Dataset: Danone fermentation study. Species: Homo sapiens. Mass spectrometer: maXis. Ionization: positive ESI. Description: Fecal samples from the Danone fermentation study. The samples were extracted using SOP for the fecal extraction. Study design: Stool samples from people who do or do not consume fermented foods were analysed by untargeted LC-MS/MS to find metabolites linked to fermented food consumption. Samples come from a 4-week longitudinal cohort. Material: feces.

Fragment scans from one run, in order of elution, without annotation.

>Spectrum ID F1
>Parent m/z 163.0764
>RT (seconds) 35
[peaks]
150.0349,37
149.0604,39
146.0652,36
136.9353,28
130.9405,39
127.0826,22
119.0350,42
118.9780,34
113.9618,18
105.0995,18
105.0321,100
95.0476,29
//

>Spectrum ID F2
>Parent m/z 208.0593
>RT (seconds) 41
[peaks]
208.0586,30
190.0464,17
189.0455,8
189.0129,6
185.0302,7
184.9700,11
181.0220,7
179.0661,9
179.0009,10
176.9830,11
174.0969,8
165.1244,7
163.1293,8
162.9915,11
162.0559,100
162.0313,9
149.0610,6
146.0607,8
144.0444,8
141.0551,7
123.0436,7
105.0331,17
//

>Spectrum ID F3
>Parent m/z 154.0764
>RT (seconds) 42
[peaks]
154.0752,100
134.0556,19
131.9725,23
129.0234,11
115.9798,7
114.0437,20
111.0790,7
105.0365,7
97.0672,12
96.0334,9
//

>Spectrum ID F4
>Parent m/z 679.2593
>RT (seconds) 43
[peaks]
553.1998,3
534.5675,3
516.4310,3
505.5712,3
469.1689,3
412.8182,3
400.9355,3
393.0188,3
367.1352,3
366.1432,25
365.1371,100
365.0718,4
365.0467,4
350.1385,3
338.1038,6
337.1033,47
295.0635,4
247.0088,3
203.0666,3
149.0546,5
135.0576,3
123.0435,4
//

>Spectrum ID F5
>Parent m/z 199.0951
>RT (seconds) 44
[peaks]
199.0942,100
194.9899,6
194.9261,8
193.0399,8
180.0630,8
179.0699,9
176.9689,6
176.0078,7
167.1085,5
162.0599,10
149.0945,6
126.0948,8
125.0035,9
121.1073,13
113.0976,8
113.0595,6
105.0219,6
99.0437,8
//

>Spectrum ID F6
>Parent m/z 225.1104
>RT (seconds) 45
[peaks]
225.1099,100
223.1036,6
216.0464,7
213.0864,7
209.0942,10
207.0946,4
206.0825,6
203.8034,6
190.0935,4
182.9836,4
176.1108,7
173.0047,4
171.0267,5
170.0081,5
167.1092,4
162.0929,6
162.0556,6
149.0481,4
139.0320,9
132.0286,5
113.0258,7
101.0557,5
//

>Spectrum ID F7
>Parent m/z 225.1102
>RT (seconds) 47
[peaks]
225.1077,100
215.0182,5
213.9807,6
208.0968,10
208.0623,5
207.0911,7
207.0595,7
207.0361,5
206.0806,14
204.0739,8
197.0211,6
195.0990,9
194.0506,7
183.1192,5
182.0760,7
181.1472,6
177.9637,5
177.0885,5
175.0317,5
172.9523,9
161.9699,5
126.0542,37
//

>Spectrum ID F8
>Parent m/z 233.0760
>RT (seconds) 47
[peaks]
233.0786,100
222.0937,4
222.0619,3
218.0680,3
218.0370,4
216.0237,3
215.0277,8
211.0461,4
209.0389,4
207.0569,3
201.9133,4
197.0099,5
192.9826,4
190.0725,4
181.0672,3
181.0449,4
148.9891,3
132.9628,5
129.1117,4
105.0335,11
99.0421,3
86.0923,3
//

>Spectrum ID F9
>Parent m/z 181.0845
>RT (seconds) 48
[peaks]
181.0836,100
179.1036,6
177.9784,14
163.0426,6
159.9722,14
159.0119,6
157.9792,21
156.0325,9
155.0291,8
151.0350,7
143.0352,8
140.0777,10
139.0503,9
137.0987,8
135.0808,5
134.0664,6
123.0782,7
116.9752,8
113.9663,8
112.9926,5
81.0741,9
81.0337,6
//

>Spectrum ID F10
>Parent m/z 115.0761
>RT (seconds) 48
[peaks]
115.0757,99
110.9565,6
98.0657,4
97.0643,100
97.0230,6
90.9589,7
90.9464,9
//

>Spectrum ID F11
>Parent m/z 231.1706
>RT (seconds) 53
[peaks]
231.1718,100
214.1502,39
212.0894,65
209.0358,59
195.0172,30
194.0477,47
190.0522,30
188.1290,27
179.0659,35
178.0142,40
176.9699,33
168.0798,65
167.0677,28
163.0244,30
153.0992,41
151.0437,27
138.0533,33
132.0986,31
121.0661,28
105.0285,30
90.0531,33
86.0959,54
//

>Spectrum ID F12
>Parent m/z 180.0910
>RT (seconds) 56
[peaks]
180.0892,99
178.0510,8
177.0233,7
174.0572,12
173.0421,7
171.0836,100
171.0328,6
168.0601,9
162.0812,7
160.0436,4
155.0368,6
151.0728,14
144.0638,9
144.0473,8
143.1065,7
141.0487,8
137.0296,8
125.0977,12
111.9650,11
107.0838,6
95.9683,6
86.0927,19
//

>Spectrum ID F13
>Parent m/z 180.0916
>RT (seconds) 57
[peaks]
180.0906,100
176.0233,3
174.0256,5
173.0414,3
172.0901,3
171.2066,4
171.0874,99
167.0777,5
165.0909,5
164.0773,4
162.0764,5
161.0756,5
151.0661,4
147.0390,4
143.1055,14
139.0078,4
133.0141,4
129.0254,4
127.0049,3
125.0945,9
124.0476,7
118.0424,10
//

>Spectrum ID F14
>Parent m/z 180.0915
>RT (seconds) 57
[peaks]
180.0916,75
177.0497,3
171.0861,100
168.0521,4
165.0353,3
159.9767,3
154.0793,4
151.1062,4
151.0654,3
148.0627,4
147.0301,4
144.0611,4
143.1082,8
127.0517,6
126.0978,3
126.0501,5
125.0947,9
122.0985,3
107.0859,3
100.0330,4
98.9852,6
87.0452,3
//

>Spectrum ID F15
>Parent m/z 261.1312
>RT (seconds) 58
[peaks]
261.1324,100
244.1176,3
235.0810,3
229.1029,3
217.0767,6
217.0444,2
199.0948,3
199.0662,5
184.1381,3
183.0251,2
181.0948,5
180.1525,2
180.0915,78
178.0469,2
174.0401,3
171.1194,3
171.0859,49
145.0692,3
144.0604,3
143.1074,14
125.0964,8
86.0981,2
//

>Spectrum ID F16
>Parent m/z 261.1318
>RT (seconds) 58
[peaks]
261.1312,100
243.0249,5
242.0142,2
237.0320,3
221.0679,4
218.0777,4
217.0727,6
215.0335,3
201.1045,3
182.0861,5
180.0907,87
173.0451,4
171.0863,19
166.0858,3
162.0792,3
151.9926,3
144.0642,4
143.1072,7
125.0942,10
124.0919,2
107.0862,5
86.0990,6
//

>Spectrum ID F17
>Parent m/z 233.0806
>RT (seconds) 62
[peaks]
233.0791,100
216.0248,4
215.1259,5
215.0239,6
209.0628,4
205.0341,4
204.0240,6
198.0198,5
197.0178,4
196.9839,4
187.0696,5
179.0011,5
175.0255,7
173.0416,4
164.1064,4
154.0699,5
136.9512,4
112.9896,4
105.0345,11
100.9790,3
95.0593,4
86.0959,3
//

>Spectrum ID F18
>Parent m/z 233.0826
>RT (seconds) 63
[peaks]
233.0813,100
215.0247,7
208.9894,5
197.0121,10
175.0911,5
172.1024,5
164.0396,5
160.9913,5
152.0339,4
150.9965,5
144.0587,6
119.0864,6
105.0305,15
91.0562,7
82.0637,4
//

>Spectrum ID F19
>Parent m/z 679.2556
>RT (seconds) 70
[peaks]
641.9661,5
571.0359,3
516.8508,3
514.3868,3
463.3186,3
455.8795,3
427.0244,5
416.5107,3
407.0394,3
404.8120,4
371.9795,4
366.1416,16
365.1367,100
365.0655,6
340.7029,4
337.1060,45
325.0378,3
299.0829,3
235.0868,4
208.1054,4
190.0739,4
167.1053,5
//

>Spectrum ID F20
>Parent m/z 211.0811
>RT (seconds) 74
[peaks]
211.0840,100
199.0377,8
196.0585,5
191.0317,7
186.9612,5
185.9912,4
177.0906,5
158.9731,9
155.0377,4
150.0612,14
149.0600,100
143.9951,7
139.1215,5
138.9948,5
138.0659,8
113.9624,6
106.0321,5
105.0317,47
84.9572,6
//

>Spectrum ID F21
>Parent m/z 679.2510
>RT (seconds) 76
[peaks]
609.2680,3
552.1091,4
489.9884,3
469.4879,3
443.8075,3
404.2059,4
387.1325,3
373.0847,5
366.1360,26
365.1343,100
365.0837,3
357.2451,4
350.7675,3
339.1205,4
338.1092,15
337.1068,54
337.0493,3
294.8923,3
280.8075,3
181.1250,3
163.0388,3
105.0328,3
//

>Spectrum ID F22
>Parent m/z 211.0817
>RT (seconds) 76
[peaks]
211.0849,49
199.0244,7
193.0817,5
189.0854,8
181.0332,6
175.1186,6
167.0378,5
165.1097,6
160.0754,7
160.0485,8
154.0471,6
151.0400,6
150.0658,11
149.0953,6
149.0614,100
146.0300,6
133.0851,5
125.9886,6
123.1151,6
106.0495,7
106.0364,6
105.0359,20
//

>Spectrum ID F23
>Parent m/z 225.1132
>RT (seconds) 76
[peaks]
222.0054,65
219.0613,59
208.9402,59
207.0984,100
200.9675,62
191.1154,65
191.0634,62
183.9610,78
175.0736,76
165.1078,68
164.0684,59
161.1000,70
161.0463,70
151.0761,57
138.9604,57
135.0791,68
130.0859,73
129.0190,68
124.0274,76
117.9796,62
111.0787,59
105.0328,68
//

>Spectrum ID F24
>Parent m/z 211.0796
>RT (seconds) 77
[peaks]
207.0522,6
204.9751,8
199.0855,9
197.0759,6
196.1274,9
195.0988,7
192.1031,7
169.1264,7
165.1029,9
154.0616,14
153.0623,10
150.0622,8
149.0602,100
131.0842,7
123.0859,8
113.9608,7
106.0393,6
105.0337,65
102.0439,9
96.0443,6
91.0604,6
84.9618,6
//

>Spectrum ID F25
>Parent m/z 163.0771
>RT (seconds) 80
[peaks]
163.0755,100
139.9819,5
139.0494,7
130.0455,15
127.9734,5
123.0793,6
121.1013,6
111.0816,8
105.0344,18
//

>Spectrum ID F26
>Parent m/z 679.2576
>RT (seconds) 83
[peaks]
630.9893,3
424.3357,3
410.0662,4
367.1460,4
366.1374,33
365.1336,100
339.1208,4
338.1059,15
337.1049,59
334.0901,3
333.8514,3
315.8464,4
298.2038,3
286.9951,5
267.0594,4
248.9627,3
237.1071,3
235.9833,3
228.9118,4
207.0657,3
179.0390,4
136.9855,3
//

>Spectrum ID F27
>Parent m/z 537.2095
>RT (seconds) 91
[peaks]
463.9982,2
453.0866,3
383.1302,2
370.0956,3
339.1163,4
338.1072,21
337.8759,2
337.1058,100
336.1844,3
336.1075,2
314.8838,3
257.0645,2
225.1372,2
225.1083,16
223.0961,5
208.0639,3
133.0326,3
//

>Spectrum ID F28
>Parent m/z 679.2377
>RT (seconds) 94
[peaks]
651.1694,4
590.0469,4
561.9963,5
559.5471,4
513.0635,3
500.1323,5
469.0999,4
385.0633,5
367.1445,6
367.1045,3
366.1393,24
365.1386,100
365.0615,4
364.0174,3
361.6688,5
342.0411,4
339.2221,4
338.1156,9
337.1048,72
291.0896,4
285.0409,4
153.0927,5
//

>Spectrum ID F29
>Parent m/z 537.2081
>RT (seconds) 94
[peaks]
519.1053,2
498.5162,4
435.1225,2
419.0233,2
416.9418,3
365.1401,4
364.7634,3
364.4309,2
346.1107,2
339.1074,3
338.1100,19
337.1042,100
337.0414,5
333.6937,3
325.0299,2
245.0335,2
225.1110,12
223.0961,6
174.2198,3
174.1084,2
165.0596,3
139.0360,3
//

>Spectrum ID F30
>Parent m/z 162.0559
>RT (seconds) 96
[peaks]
162.0549,100
153.0273,6
147.0476,18
146.1662,5
144.9867,5
144.0481,8
138.0468,7
134.0574,4
134.0439,3
122.0228,3
116.0472,5
115.0751,5
108.0351,9
105.0335,28
102.9700,4
98.9709,9
//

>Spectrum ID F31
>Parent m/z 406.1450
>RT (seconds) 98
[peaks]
313.0769,16
307.1117,10
304.0870,22
303.0851,100
300.1668,10
282.0300,22
278.1004,12
259.0851,11
233.0800,38
223.0902,13
205.0863,14
205.0066,9
181.0534,13
165.0602,20
151.0390,41
149.0442,10
147.0523,10
135.0427,10
130.0880,10
128.1304,12
123.0519,9
104.0709,27
//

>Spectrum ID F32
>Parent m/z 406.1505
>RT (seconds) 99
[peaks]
404.1182,10
322.0815,10
304.0874,15
303.0888,100
303.0414,10
285.0579,9
264.0832,12
261.0891,12
246.0574,12
237.1089,9
222.0223,9
215.0744,14
199.0856,12
193.0459,9
163.0412,12
160.8595,9
151.0381,30
149.0609,9
147.0448,19
123.0411,10
105.0726,10
104.0730,10
//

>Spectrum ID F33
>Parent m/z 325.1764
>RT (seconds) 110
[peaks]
325.1804,100
323.1541,8
323.1208,9
311.1402,8
303.1862,7
301.0565,13
280.1716,20
274.8946,8
259.0810,10
246.9818,7
238.0208,9
237.0564,10
215.0237,7
207.1124,99
195.1074,8
182.0818,6
179.0038,9
149.1313,7
149.0618,6
139.0542,6
109.0634,6
101.0580,7
//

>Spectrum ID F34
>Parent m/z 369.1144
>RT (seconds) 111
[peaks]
369.1183,100
367.1435,26
366.1153,9
353.1676,9
352.1457,7
323.1258,10
322.1153,11
293.1217,10
290.0992,8
283.0643,8
280.0641,8
245.0155,13
235.9914,8
233.0665,14
207.0521,8
201.0962,9
188.1364,10
185.0793,7
177.1117,8
167.0967,8
164.9891,12
138.0766,8
//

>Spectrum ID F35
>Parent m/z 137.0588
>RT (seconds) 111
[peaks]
137.0603,100
127.0438,7
123.1536,11
122.0379,4
120.0426,7
114.0195,7
113.9626,6
107.0461,19
//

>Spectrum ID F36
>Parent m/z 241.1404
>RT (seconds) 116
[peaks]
241.1398,100
224.1655,6
224.1149,7
222.1683,5
218.0090,5
211.9454,5
209.0340,15
205.1203,5
181.0495,11
180.0416,7
172.9505,5
168.1139,5
162.9918,8
161.1287,5
155.1549,6
153.0551,5
146.9972,4
137.0103,6
125.0067,7
123.0420,7
122.1042,5
116.9850,8
//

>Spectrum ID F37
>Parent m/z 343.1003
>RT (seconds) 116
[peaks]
341.2087,4
325.1306,5
315.0695,3
285.0577,4
261.0324,7
247.0824,5
218.9145,4
189.0939,5
185.0808,24
181.0473,5
171.1756,4
164.0791,17
163.0752,100
156.0749,3
154.0642,7
154.0248,4
153.0566,3
149.0621,3
125.0612,4
106.0355,5
105.0343,35
97.0284,4
//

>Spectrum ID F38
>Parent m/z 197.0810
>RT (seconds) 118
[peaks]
197.0827,83
184.0999,7
180.0734,7
179.0726,40
178.0883,5
175.0796,5
154.9418,5
152.0798,7
152.0390,11
151.0779,5
151.0397,100
146.0434,6
141.0560,8
139.0688,4
137.0883,5
137.0611,5
126.0643,5
125.0592,16
117.0324,4
111.0406,5
110.0378,5
106.0378,5
//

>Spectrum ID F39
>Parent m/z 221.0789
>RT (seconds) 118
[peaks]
221.0795,100
209.0641,4
209.0330,4
207.0381,5
204.1371,5
198.0322,7
197.0155,3
189.0347,4
188.9192,5
186.9297,5
185.0839,8
183.1373,5
181.0539,5
178.9103,5
177.0794,6
173.0157,6
163.1141,5
160.9937,11
105.0359,17
84.0813,4
//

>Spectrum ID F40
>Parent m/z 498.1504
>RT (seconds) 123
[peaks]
498.1508,69
453.1299,5
351.1039,6
347.1374,5
317.1248,16
317.0833,5
299.1134,6
282.1129,4
281.1006,12
268.0685,10
227.0942,12
209.0808,14
197.0820,7
194.0570,7
186.0849,9
185.0809,100
185.0121,3
154.0600,5
153.0550,15
133.0489,11
115.0337,5
85.0291,6
//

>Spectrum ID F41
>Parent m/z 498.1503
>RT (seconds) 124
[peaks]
498.1482,58
453.1328,5
403.0912,5
317.1228,11
313.0525,6
299.1137,6
281.1008,13
267.1192,6
252.1279,5
251.1226,6
227.0950,8
209.0809,13
194.0581,5
186.0827,16
185.0807,100
170.0564,6
154.0621,13
153.0540,11
133.0487,9
125.0625,8
115.0420,6
87.0449,8
//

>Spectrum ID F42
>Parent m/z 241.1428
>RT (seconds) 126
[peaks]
241.1421,100
224.1239,9
223.1339,13
222.0240,9
221.0795,9
218.1187,9
195.1350,8
195.1046,10
193.0446,8
189.1282,17
172.0857,8
163.1297,8
161.0105,7
151.0764,10
141.0886,11
125.0687,9
123.0467,9
121.0644,7
116.0720,8
91.0521,9
86.0963,8
83.0844,8
//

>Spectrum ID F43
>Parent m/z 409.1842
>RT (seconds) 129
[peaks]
409.1892,100
407.1478,6
394.6657,4
392.2020,9
391.1827,15
381.4574,5
291.1131,7
278.1701,6
278.1420,5
265.1485,4
251.1262,8
241.1405,7
239.1234,6
233.0718,7
231.0779,7
228.7612,7
199.0608,5
195.1148,5
170.0570,5
162.0940,5
148.0544,6
97.0661,5
//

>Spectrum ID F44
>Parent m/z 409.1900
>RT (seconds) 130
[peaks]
409.1910,100
407.1928,19
407.0447,7
401.1177,7
394.1538,9
392.1956,7
391.1934,53
360.1278,10
323.1998,7
303.0919,8
283.1171,6
279.1150,8
267.1641,7
253.9230,6
251.1202,14
233.0786,14
211.1071,7
191.0849,7
183.0672,8
149.0583,7
139.0091,7
136.0899,7
//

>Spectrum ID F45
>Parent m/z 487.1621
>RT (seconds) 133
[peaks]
485.1794,3
432.6850,2
303.0694,6
302.0748,18
301.0726,100
301.0209,3
267.1555,3
241.1467,4
210.0856,5
209.0789,38
193.0818,2
190.0852,2
//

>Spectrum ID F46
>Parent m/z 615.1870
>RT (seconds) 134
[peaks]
375.0664,2
339.1113,3
338.1453,3
338.1100,14
337.1051,100
331.0584,2
301.0727,11
296.0497,2
//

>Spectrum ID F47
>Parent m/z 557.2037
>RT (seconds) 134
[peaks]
426.1283,3
377.1674,3
337.1007,3
302.0754,7
301.0744,26
299.1410,4
298.0746,3
287.0953,3
285.0510,3
283.1552,8
283.1167,6
281.1368,7
281.0968,4
280.1230,15
279.1207,100
241.1433,6
237.0813,3
229.0254,3
221.1380,3
219.0186,5
198.9866,3
181.0859,3
//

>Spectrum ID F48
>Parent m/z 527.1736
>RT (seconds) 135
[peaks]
527.1737,100
497.1120,7
429.1742,7
428.1687,9
411.1874,8
338.1275,9
338.0872,10
337.1055,18
329.0865,9
315.0802,8
298.0977,11
283.1404,11
283.0970,7
281.1385,8
251.0829,7
225.0909,7
220.0708,11
215.0601,7
186.9373,10
185.0365,7
184.0931,7
105.0312,12
//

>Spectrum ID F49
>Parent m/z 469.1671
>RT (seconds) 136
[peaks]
469.1685,100
467.2323,10
424.2069,11
317.0865,12
309.1353,10
299.0898,12
295.0897,12
283.2552,14
283.1494,14
261.1240,12
234.0892,27
232.0778,17
226.1112,9
221.0897,11
211.0903,15
209.0809,22
201.0414,19
181.0466,14
137.0990,10
136.0703,14
124.9926,9
121.0682,12
//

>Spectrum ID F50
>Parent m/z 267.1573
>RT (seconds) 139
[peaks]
267.1562,100
250.1223,4
249.1569,3
249.1129,12
245.1640,4
241.0739,3
231.1396,4
221.1423,6
216.0320,3
209.1129,7
191.1013,3
168.0914,3
167.1100,3
159.0858,5
155.0955,3
143.0918,3
140.0798,3
128.0445,4
123.0091,3
119.0879,3
101.0624,3
84.0824,3
//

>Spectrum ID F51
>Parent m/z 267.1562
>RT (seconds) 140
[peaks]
267.1563,100
249.1134,35
232.1391,5
219.0034,7
218.0732,6
213.1114,5
201.2318,7
193.1219,5
187.0827,11
180.0730,6
169.0828,5
168.1009,5
165.0518,6
164.0646,5
160.0425,7
158.0712,5
157.0842,5
145.1059,7
144.9939,6
101.0584,13
97.0947,7
81.0735,5
//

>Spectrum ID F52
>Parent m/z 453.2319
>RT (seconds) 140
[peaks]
453.2294,100
435.2203,13
395.0996,12
370.9579,10
353.1096,8
353.0678,8
334.6740,9
313.0969,8
297.1267,8
281.1159,9
273.1380,9
239.0895,11
238.0702,8
228.0267,8
220.1014,11
193.0431,11
185.9692,8
171.0790,8
149.0642,11
147.0823,11
123.0487,8
105.0368,8
//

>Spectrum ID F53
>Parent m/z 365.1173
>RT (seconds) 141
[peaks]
363.1356,13
362.8363,13
346.0786,17
329.1026,14
305.1479,19
293.1491,12
265.0443,13
264.0764,14
240.1602,12
208.0665,17
207.0629,27
190.0925,12
169.0427,13
167.0725,15
167.0344,100
165.0926,12
165.0650,18
156.0799,13
153.0535,16
128.0660,12
124.0735,16
123.0550,13
//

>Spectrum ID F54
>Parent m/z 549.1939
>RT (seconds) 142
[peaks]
549.1935,100
528.2532,5
526.9762,7
491.8060,5
457.6507,5
455.1393,6
442.1386,5
387.1472,9
380.0921,5
365.1386,18
360.1527,5
339.0797,5
338.1059,23
337.1052,71
315.1098,5
300.0487,7
287.1136,4
284.1531,4
260.0216,4
233.0796,19
189.0558,5
181.0561,4
//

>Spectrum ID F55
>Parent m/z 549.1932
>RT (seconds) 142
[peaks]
549.1965,100
534.2330,6
465.6623,5
459.1381,5
457.0701,5
388.1427,8
387.1417,13
387.1134,6
377.1239,5
374.2148,5
338.1070,19
337.1061,50
310.0883,6
301.1646,6
291.0766,6
284.0260,5
283.1577,7
233.0757,12
201.0246,6
175.0680,5
153.0956,5
130.0535,6
//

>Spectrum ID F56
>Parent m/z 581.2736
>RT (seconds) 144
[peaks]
579.1682,35
579.1259,8
489.2318,9
365.1327,18
339.1838,9
338.1052,27
337.1559,7
337.1053,100
334.7531,7
284.1314,7
282.1288,12
271.1321,10
270.1345,16
268.1608,15
267.1574,93
267.1215,15
265.1160,14
242.1911,7
217.0888,7
194.0701,8
183.0922,7
83.0457,8
//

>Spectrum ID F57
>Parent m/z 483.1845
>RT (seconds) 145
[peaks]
483.1807,100
481.1463,17
480.2419,12
472.7462,9
465.1723,9
423.2404,10
409.2380,11
349.1599,10
337.1050,19
329.0659,11
315.1237,9
302.3130,10
291.1408,11
283.1548,11
281.1291,13
270.0908,12
228.0737,10
211.1190,9
199.1310,11
180.1065,13
168.0573,9
137.0596,24
//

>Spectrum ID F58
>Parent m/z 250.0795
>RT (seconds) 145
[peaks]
237.0309,39
233.0554,44
229.1045,45
209.1167,39
208.1329,45
198.0204,64
197.0658,62
193.0591,100
184.0571,42
178.0824,56
177.0529,53
175.0772,39
172.0726,47
166.1245,41
132.0253,45
131.0015,38
123.0853,53
112.0894,56
109.1033,44
105.0689,48
86.0294,41
85.0625,42
//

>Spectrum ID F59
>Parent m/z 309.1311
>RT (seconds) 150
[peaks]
309.1336,100
307.1524,8
307.1174,10
292.1571,4
283.0294,4
251.1325,4
251.1028,4
235.0984,5
234.0879,42
222.0951,4
221.1026,7
219.0580,5
192.0866,4
191.0999,4
187.0835,4
152.0565,5
151.0722,5
151.0424,7
142.8275,4
133.9856,4
129.1171,3
114.1006,4
//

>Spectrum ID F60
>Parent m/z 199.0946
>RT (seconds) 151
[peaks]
199.0933,100
193.0282,6
183.0502,6
181.1200,10
174.9765,16
170.0534,5
169.0791,9
166.0441,7
163.1140,6
163.0727,7
158.0001,5
157.0991,6
143.0838,6
140.9503,7
125.0900,9
121.0531,7
120.0883,7
109.0677,6
107.0297,5
105.0337,18
99.0457,4
95.0475,6
//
